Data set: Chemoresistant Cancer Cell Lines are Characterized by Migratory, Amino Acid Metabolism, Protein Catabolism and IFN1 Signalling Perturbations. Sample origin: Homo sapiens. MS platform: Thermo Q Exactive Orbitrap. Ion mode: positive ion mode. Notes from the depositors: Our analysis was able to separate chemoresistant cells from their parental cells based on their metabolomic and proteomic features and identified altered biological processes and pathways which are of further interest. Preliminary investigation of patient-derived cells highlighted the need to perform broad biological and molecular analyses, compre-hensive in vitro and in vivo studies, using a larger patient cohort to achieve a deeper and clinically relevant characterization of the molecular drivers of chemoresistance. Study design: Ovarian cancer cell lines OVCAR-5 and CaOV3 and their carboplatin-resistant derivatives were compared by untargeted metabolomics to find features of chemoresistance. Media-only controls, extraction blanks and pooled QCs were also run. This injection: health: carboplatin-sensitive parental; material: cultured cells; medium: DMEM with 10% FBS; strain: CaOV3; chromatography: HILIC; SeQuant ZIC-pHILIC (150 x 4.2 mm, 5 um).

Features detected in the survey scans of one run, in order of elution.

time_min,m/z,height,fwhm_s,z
17.10,717.4670,5.2e6,88,-
17.10,921.3071,2.3e6,28,2
17.10,902.3289,2.0e6,29,2
17.10,617.9473,1.6e6,9,-
17.10,739.2424,1.4e6,32,-
17.10,243.1435,1.3e6,21,-
17.10,910.8404,1.2e6,15,2
17.10,277.1030,1.1e6,13,-
17.11,493.3005,1.4e6,75,-
17.14,242.6420,5.2e6,20,-
17.16,177.8788,1.2e6,60,-
17.17,719.4690,1.0e6,82,-
17.19,922.3086,1.0e6,23,-
17.19,656.8331,1.0e6,10,-
17.20,418.9655,5.2e6,12,1
17.20,327.0797,3.1e6,10,1
17.20,456.9216,3.0e6,13,1
17.20,287.0873,2.3e6,13,1
17.20,365.0357,9.7e5,9,-
17.20,578.6985,9.7e5,45,-
17.20,911.8444,9.2e5,15,-
17.22,278.8295,2.8e6,61,-
17.22,263.0873,2.1e6,11,-
17.22,440.7865,2.0e6,54,-
17.22,556.8771,1.5e6,11,-
17.22,940.2845,1.4e6,32,2
17.22,322.1244,1.2e6,13,-
17.22,647.1438,1.1e6,6,-
17.22,88.0396,9.8e5,10,-
17.23,576.7005,1.4e6,45,-
17.23,554.1413,1.1e6,11,-
17.25,219.0266,6.4e6,14,-
17.25,378.7858,2.9e6,55,-
17.25,234.8400,2.2e6,53,-
17.25,941.2846,1.0e6,36,-
17.26,138.9195,4.3e6,71,-
17.28,295.0935,1.2e6,15,-
17.28,823.5932,1.0e6,7,-
17.29,442.1470,5.7e6,17,1
17.29,480.1032,3.3e6,14,1
